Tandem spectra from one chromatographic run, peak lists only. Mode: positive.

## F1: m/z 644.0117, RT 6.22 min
136.9826 6
198.9511 5
255.2151 23
256.2171 5
257.2180 5
283.2491 100
284.2549 26
311.2849 27
312.2838 8
640.5847 7
641.4062 40
641.5893 17
642.4045 17
644.0083 10

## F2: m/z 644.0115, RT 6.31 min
255.2158 36
256.2179 7
283.2485 100
284.2534 41
285.2569 7
311.2839 31
312.2808 9
640.5811 16
641.4169 22
641.5891 13
641.9428 5
642.4058 15
644.0079 13

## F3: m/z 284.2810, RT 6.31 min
74.0212 7
88.0396 8
102.0580 12
116.0762 5
130.0937 5
135.0888 4
284.2804 100

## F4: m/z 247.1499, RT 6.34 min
70.0277 4
83.0261 6
98.0272 10
103.0214 4
107.0288 13
120.0508 12
124.0581 100
125.0598 5
126.0489 6
148.0595 22
154.0490 20
165.0869 8
172.0869 4

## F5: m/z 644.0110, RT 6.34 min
80.9119 6
255.2157 20
256.2235 5
283.2492 100
284.2542 20
311.2831 26
312.2848 8
640.5865 13
641.4044 14
641.6028 7
642.4128 6
644.0125 6

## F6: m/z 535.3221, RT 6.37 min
105.0370 3
256.2486 3
282.2635 2
284.2760 2
479.2586 10
535.3234 100

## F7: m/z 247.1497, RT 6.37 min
70.0256 5
83.0219 7
107.0269 6
120.0505 20
124.0571 100
125.0598 8
148.0600 26
154.0467 25
165.0876 13
172.0882 5
181.0744 4

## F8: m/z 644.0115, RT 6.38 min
255.2165 22
283.2495 100
284.2528 29
285.2548 6
311.2832 22
312.2837 12
381.2921 4
640.5786 11
641.4045 16
641.5887 14
642.4179 6
644.0112 6

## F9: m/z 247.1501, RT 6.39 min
107.0294 9
120.0495 16
124.0570 100
125.0587 6
148.0600 21
154.0495 11
165.0902 8

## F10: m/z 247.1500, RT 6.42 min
107.0274 8
120.0497 19
124.0569 100
125.0611 10
148.0597 19
154.0484 15
165.0867 9

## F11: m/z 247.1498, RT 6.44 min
98.0270 6
107.0291 7
120.0513 17
124.0569 100
148.0593 16
154.0485 21
165.0877 7
172.0873 5

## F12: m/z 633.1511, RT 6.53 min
194.9810 3
223.0464 4
225.0249 3
226.0234 3
285.0186 2
285.9999 2
286.9924 4
299.0450 2
300.0531 2
301.0480 4
343.0072 2
355.0618 6
356.0524 2
357.0607 7
358.0553 2
361.0153 3
373.0884 2
633.1511 100

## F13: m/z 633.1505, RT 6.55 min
73.0089 2
223.0453 5
224.0425 2
225.0371 3
226.0255 2
227.0218 2
284.9959 3
286.9933 3
299.0475 3
300.0506 2
301.0462 3
355.0588 4
356.0591 4
357.0575 9
358.0583 3
360.0197 2
361.0164 2
633.1501 100

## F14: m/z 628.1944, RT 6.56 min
73.0088 13
167.0334 9
223.0454 46
224.0452 12
225.0244 32
266.9827 15
284.9946 38
285.9952 10
299.0487 55
300.0500 19
355.0605 100
356.0607 38
357.0604 22
359.0190 23
360.0210 9
371.0905 16
372.0915 9
429.0811 8

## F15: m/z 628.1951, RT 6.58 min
73.0088 8
167.0308 8
223.0445 46
224.0447 10
225.0244 28
266.9836 11
281.0360 9
284.9953 35
285.9951 14
299.0489 48
300.0490 17
355.0596 100
356.0614 38
357.0575 20
359.0180 26
360.0206 10
361.0163 8
371.0926 10

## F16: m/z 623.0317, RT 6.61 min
269.9240 5
287.9348 5
289.9301 7
290.9138 5
331.9427 13
351.9483 9
353.9454 5
393.9637 25
413.9716 14
415.9672 14
455.9838 20
457.9777 6
475.9897 24
477.9853 38
540.0035 100
541.0072 9
558.0152 32
623.0311 76

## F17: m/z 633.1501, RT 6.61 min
194.9807 3
223.0450 6
224.0446 4
225.0324 5
284.9951 6
285.9908 3
286.9942 5
299.0493 6
300.0486 8
301.0467 4
355.0599 6
356.0622 7
357.0574 15
359.0206 4
360.0180 3
361.0158 6
373.0904 3
633.1495 100

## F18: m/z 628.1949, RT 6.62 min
73.0093 9
167.0310 9
223.0443 55
225.0255 33
266.9849 19
281.0379 12
283.2513 13
284.9958 41
285.9955 13
299.0488 45
300.0503 17
301.0455 8
355.0594 100
356.0602 28
357.0545 15
359.0198 27
371.0916 12
625.0399 10

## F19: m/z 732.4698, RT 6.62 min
105.0380 5
122.0665 7
162.9751 2
184.0539 9
194.9799 12
475.2366 2
559.4696 2
644.0019 3
674.3832 5
676.4037 9
677.4090 3
678.4099 3
729.4248 2
730.3800 2
730.4581 42
732.4677 100

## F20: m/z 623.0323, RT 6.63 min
125.9627 6
269.9214 5
289.9304 8
290.9151 5
331.9424 14
351.9498 9
373.9581 6
393.9635 25
413.9716 14
415.9652 14
455.9832 21
457.9781 7
475.9904 26
477.9857 38
540.0040 100
541.0068 8
558.0161 35
623.0323 79

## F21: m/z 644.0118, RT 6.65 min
255.2159 21
283.2498 100
284.2539 19
311.2808 15
312.2867 8
545.4549 5
640.5883 10
641.5952 11
642.4229 41

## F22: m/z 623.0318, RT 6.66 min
289.9301 8
329.9481 6
331.9426 14
351.9499 11
353.9468 5
373.9561 5
393.9633 26
413.9693 15
415.9643 14
455.9824 19
457.9797 7
475.9902 24
477.9861 40
540.0041 100
541.0066 9
558.0156 34
620.4113 6
623.0322 78

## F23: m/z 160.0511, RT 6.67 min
115.0238 15
116.0238 4
117.0260 13
130.0366 100
131.0409 13
132.0521 24
143.0449 26
158.0403 5
160.0515 16

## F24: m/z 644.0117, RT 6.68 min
233.0619 4
255.2143 38
256.2216 7
283.2491 100
284.2551 23
285.2543 5
311.2840 30
312.2916 7
640.5835 18
641.5950 6
642.4240 34
644.0114 5

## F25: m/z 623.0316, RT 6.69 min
269.9226 5
287.9342 5
289.9294 9
290.9146 5
331.9434 12
351.9502 9
353.9463 5
393.9625 23
413.9696 16
415.9653 15
455.9823 22
457.9770 6
475.9899 25
477.9851 40
540.0038 100
541.0076 9
558.0145 33
623.0316 84

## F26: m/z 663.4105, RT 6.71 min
136.0341 1
137.0324 1
283.2480 16
309.2631 2
311.2839 15
495.2629 1
495.4377 3
523.4666 6
524.4755 2
533.2648 1
551.2822 1
565.5134 1
607.3473 7
608.3521 3
660.4780 1
663.4091 100

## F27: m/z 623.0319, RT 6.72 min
125.9622 5
269.9220 5
289.9299 8
291.9264 6
329.9482 5
331.9434 14
351.9493 11
393.9629 23
413.9691 16
415.9651 14
455.9820 22
457.9780 7
475.9891 24
477.9847 38
540.0037 100
541.0044 8
558.0148 33
623.0322 76

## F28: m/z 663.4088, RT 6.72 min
236.9256 1
279.1409 2
283.2487 12
284.2556 1
309.2678 1
311.2830 10
407.2423 1
495.2615 3
495.4321 1
496.2668 1
496.4395 1
523.4671 3
524.4717 2
551.3344 2
565.5234 1
607.3422 5
608.3397 2
663.4089 100

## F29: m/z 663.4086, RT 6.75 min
266.1348 1
268.2470 1
279.1436 3
283.2489 12
309.2670 1
311.2820 15
407.2309 2
439.2003 1
495.2573 2
495.4413 1
523.4731 5
524.4734 1
533.2725 2
551.3251 1
552.3312 1
607.3436 6
608.3469 2
663.4087 100

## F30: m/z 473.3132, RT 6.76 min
170.9914 5
249.0506 34
250.0557 7
305.1163 68
306.1217 15
307.1266 5
361.1815 100
362.1866 31
363.1600 4
417.2494 13
470.3337 4

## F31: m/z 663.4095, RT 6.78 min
136.0344 5
279.1375 5
283.2503 36
284.2552 5
309.2671 6
311.2813 27
407.2341 2
439.1887 3
495.2608 9
495.4394 5
523.4692 10
524.4714 6
533.2706 5
551.3187 2
565.5137 4
607.3408 6
608.3373 4
663.4091 100

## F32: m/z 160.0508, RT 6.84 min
105.0356 5
115.0236 20
117.0260 23
120.0266 4
130.0363 100
131.0397 16
132.0527 21
142.0369 12
143.0443 37
144.0463 7
158.0340 5
160.0508 37

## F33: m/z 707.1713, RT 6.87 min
167.0296 2
194.9806 3
223.0434 5
224.0420 3
225.0314 3
286.9941 3
299.0490 4
300.0510 3
301.0444 3
355.0587 10
356.0613 7
357.0573 7
358.0605 2
359.0226 3
360.0197 4
361.0171 3
373.0844 2
707.1692 100

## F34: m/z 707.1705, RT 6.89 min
194.9804 3
223.0434 6
225.0434 3
284.9958 5
286.9918 3
299.0497 9
300.0498 4
301.0477 6
355.0598 9
356.0607 6
357.0595 13
358.0575 5
359.0207 4
360.0199 4
361.0182 7
373.0898 3
431.0826 4
707.1705 100

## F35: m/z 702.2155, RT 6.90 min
167.0305 14
194.9812 14
223.0441 38
224.0467 11
225.0244 25
281.0355 14
284.9960 37
285.9966 11
299.0491 57
355.0593 100
356.0600 35
357.0572 17
359.0191 46
360.0186 17
361.0182 11
371.0928 20
429.0835 27
430.0840 10

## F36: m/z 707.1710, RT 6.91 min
223.0452 7
224.0470 4
225.0416 3
281.0371 2
284.9964 5
285.9967 3
286.9922 4
299.0499 6
300.0494 4
301.0467 3
355.0594 10
356.0602 6
357.0573 11
358.0594 4
359.0194 4
361.0162 6
431.0783 4
707.1703 100

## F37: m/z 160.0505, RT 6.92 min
103.0181 5
115.0229 11
117.0265 13
120.0267 6
130.0361 100
131.0387 8
132.0510 23
142.0400 6
143.0458 22
158.0378 5
160.0500 30

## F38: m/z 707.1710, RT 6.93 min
194.9807 5
223.0450 6
225.0247 4
284.9940 5
285.9984 3
286.9942 3
299.0496 9
300.0474 4
301.0479 4
355.0616 6
356.0623 7
357.0583 10
358.0560 4
359.0180 5
360.0223 3
361.0155 6
431.0798 4
707.1696 100

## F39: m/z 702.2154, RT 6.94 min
167.0295 11
194.9808 20
223.0448 42
225.0244 25
266.9833 12
281.0368 16
284.9952 36
285.9965 13
299.0484 59
300.0492 14
341.0064 12
355.0603 100
356.0611 41
357.0582 27
359.0185 52
360.0188 18
371.0906 25
429.0827 19

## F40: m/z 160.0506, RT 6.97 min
103.0218 5
115.0229 24
117.0265 24
130.0360 100
131.0414 7
132.0518 30
142.0368 7
143.0461 31
160.0502 39

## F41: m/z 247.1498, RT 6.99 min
107.0275 4
120.0499 9
124.0573 100
125.0589 6
148.0611 29
154.0471 4
165.0909 11

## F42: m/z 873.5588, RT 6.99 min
194.9806 1
285.2288 1
617.3120 4
631.3343 1
645.3569 2
646.3533 1
659.3604 2
660.3757 1
873.5610 100

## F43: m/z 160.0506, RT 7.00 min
103.0205 6
115.0250 17
117.0274 17
118.0303 6
130.0363 100
131.0433 11
132.0519 24
142.0375 6
143.0459 26
160.0491 29

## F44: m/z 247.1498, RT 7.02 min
107.0288 7
120.0511 4
124.0573 100
125.0608 5
148.0609 28
154.0493 8
165.0897 13

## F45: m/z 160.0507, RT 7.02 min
115.0226 31
116.0251 4
117.0270 27
130.0367 100
131.0401 12
132.0513 22
140.0235 4
142.0389 8
143.0456 21
160.0502 42

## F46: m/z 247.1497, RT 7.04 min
107.0276 12
120.0515 12
124.0573 100
125.0595 8
148.0601 19
154.0486 7
165.0885 7

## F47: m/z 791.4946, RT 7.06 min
171.0402 4
194.9824 3
735.4349 7
736.4285 3
791.4955 100

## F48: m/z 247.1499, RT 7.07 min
83.0233 7
107.0285 9
120.0510 8
124.0570 100
125.0598 6
148.0596 22
154.0478 10
165.0892 6

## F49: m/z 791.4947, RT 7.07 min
171.0383 4
198.9537 3
735.4325 4
736.4490 3
791.4954 100

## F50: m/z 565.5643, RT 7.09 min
281.2817 16
282.2655 100
283.2681 20
284.2791 5
299.2929 17
300.2917 4
309.3155 15
310.2971 87
311.2981 18
312.3161 5
327.3252 18
328.3307 6
565.5654 5

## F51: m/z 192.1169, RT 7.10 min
79.0170 14
91.0181 4
103.0205 17
105.0367 100
106.0410 6
107.0155 11
135.0168 6

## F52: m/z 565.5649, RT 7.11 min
281.2807 22
282.2663 90
283.2668 18
284.2836 8
299.2930 17
300.2963 6
309.3118 7
310.2974 100
311.2995 21
327.3239 19
328.3281 5
565.5638 6

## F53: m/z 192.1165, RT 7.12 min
79.0173 13
103.0202 26
105.0376 100
106.0422 10
107.0173 10
135.0153 14

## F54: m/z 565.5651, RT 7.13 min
281.2806 14
282.2655 97
283.2692 29
284.2778 7
299.2935 22
309.3140 15
310.2987 100
311.3026 24
327.3259 13
328.3293 5
565.5604 6

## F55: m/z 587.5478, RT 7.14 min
393.9559 2
437.1887 5
475.9836 2
558.0197 4
585.4288 5
585.4860 2
586.0356 3
587.5488 100

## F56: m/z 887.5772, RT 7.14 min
194.9815 5
299.2476 3
437.1907 3
524.4716 2
631.3309 3
645.3469 8
659.3521 3
887.5750 100

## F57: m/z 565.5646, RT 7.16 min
281.2802 18
282.2656 92
283.2698 20
284.2762 6
299.2915 24
309.3155 10
310.2990 100
311.3015 25
312.3088 6
327.3252 26
328.3228 5
565.5612 6

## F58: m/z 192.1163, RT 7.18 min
77.0011 7
79.0174 12
103.0215 21
105.0378 100
106.0407 5
134.0314 6
135.0142 9

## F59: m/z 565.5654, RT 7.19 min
281.2809 17
282.2651 100
283.2696 21
284.2768 6
299.2922 20
309.3147 15
310.2977 98
311.3013 22
312.3080 5
327.3238 18
328.3286 7
565.5635 9

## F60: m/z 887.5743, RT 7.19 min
194.9814 4
299.2411 2
631.3284 6
632.3407 2
645.3495 4
659.3732 2
718.4722 2
887.5767 100

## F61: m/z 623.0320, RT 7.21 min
125.9620 5
269.9219 5
289.9287 9
290.9133 5
331.9428 12
351.9493 11
353.9456 5
393.9633 24
413.9693 17
415.9649 16
455.9823 19
457.9769 7
475.9904 26
477.9841 41
540.0036 100
541.0078 8
558.0154 39
623.0320 85

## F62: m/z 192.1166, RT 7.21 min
79.0179 8
103.0209 21
105.0371 100
106.0422 5
107.0186 8
134.0405 5
135.0196 10

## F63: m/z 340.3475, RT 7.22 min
69.0323 5
79.0163 5
83.0498 10
95.0504 9
111.0459 6
256.2458 6
296.3192 5
340.3463 100

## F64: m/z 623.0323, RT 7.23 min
269.9238 5
287.9331 5
289.9286 8
331.9433 15
351.9510 10
373.9547 7
393.9633 27
395.9611 6
413.9698 17
415.9661 14
455.9836 22
457.9783 7
475.9896 26
477.9850 38
540.0041 100
541.0072 10
558.0156 33
623.0327 86

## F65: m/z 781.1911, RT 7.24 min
105.0377 4
122.0662 6
223.0452 8
284.9969 6
286.9970 4
299.0490 10
300.0505 6
301.0440 8
355.0606 16
356.0615 14
357.0568 17
358.0540 4
359.0220 9
361.0164 6
371.0938 7
372.0934 4
373.0878 5
781.1901 100

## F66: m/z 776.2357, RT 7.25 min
223.0442 40
225.0240 14
281.0361 9
284.9949 25
297.0695 9
299.0500 52
300.0498 11
301.0456 12
341.0064 13
355.0602 100
356.0610 33
357.0564 17
359.0200 40
360.0215 13
371.0912 34
372.0938 12
373.0880 9
429.0815 25

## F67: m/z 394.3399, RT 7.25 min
105.0368 4
121.0339 3
122.0651 2
134.0669 11
322.2431 2
394.3397 100

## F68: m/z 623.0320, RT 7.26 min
269.9207 5
289.9299 7
291.9253 5
331.9428 11
351.9512 9
353.9479 4
373.9556 5
393.9634 23
413.9699 12
415.9662 13
455.9813 19
457.9780 7
475.9897 23
477.9847 35
540.0035 100
541.0050 9
558.0142 31
623.0326 76

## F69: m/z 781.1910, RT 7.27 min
105.0362 9
122.0659 9
223.0447 9
224.0476 6
284.9962 9
299.0494 17
301.0471 7
355.0604 18
356.0605 15
357.0575 18
359.0168 8
371.0923 8
373.0902 5
431.0801 9
551.3289 5
607.3938 6
663.4508 5
781.1904 100

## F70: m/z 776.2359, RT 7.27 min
167.0297 8
223.0449 28
225.0277 8
281.0375 11
284.9959 27
299.0492 44
300.0482 14
341.0101 7
355.0600 100
356.0600 32
357.0598 18
359.0196 36
360.0187 16
361.0152 9
371.0913 26
372.0926 11
373.0822 9
429.0813 23

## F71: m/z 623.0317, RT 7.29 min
269.9227 4
287.9338 4
289.9294 7
329.9483 5
331.9420 11
351.9496 8
353.9467 5
393.9633 23
413.9693 15
415.9669 14
455.9818 20
457.9766 6
475.9887 24
477.9845 36
540.0032 100
541.0053 9
558.0147 31
623.0317 76

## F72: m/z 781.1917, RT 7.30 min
105.0373 19
122.0678 11
223.0452 8
225.0256 8
284.9962 10
299.0498 10
301.0482 10
355.0607 29
356.0623 18
357.0603 22
359.0248 7
360.0214 10
361.0159 10
431.0811 7
495.2638 9
607.3907 8
663.4517 7
781.1918 100

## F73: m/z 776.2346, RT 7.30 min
147.0379 10
167.0322 13
194.9816 10
223.0448 23
225.0285 15
281.0388 14
284.9941 22
297.0680 13
299.0480 54
300.0501 15
355.0600 100
356.0629 29
357.0602 23
359.0196 52
361.0200 12
371.0939 21
373.0830 11
430.0835 11

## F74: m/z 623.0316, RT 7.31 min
269.9213 5
289.9301 9
290.9138 5
331.9432 14
351.9498 11
353.9462 5
373.9549 6
393.9630 27
413.9699 17
415.9662 15
455.9835 21
457.9778 6
475.9895 22
477.9846 39
540.0037 100
541.0082 7
558.0150 33
623.0320 73

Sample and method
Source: Staphylococcus sp.
Instrument: impact HD
Medium: TSB
Material: culture extract of skin isolate
Extract: SPE HLB, 100% MeOH elution
Setting: human skin isolate
Study: Human Skin Microbiome Isolates
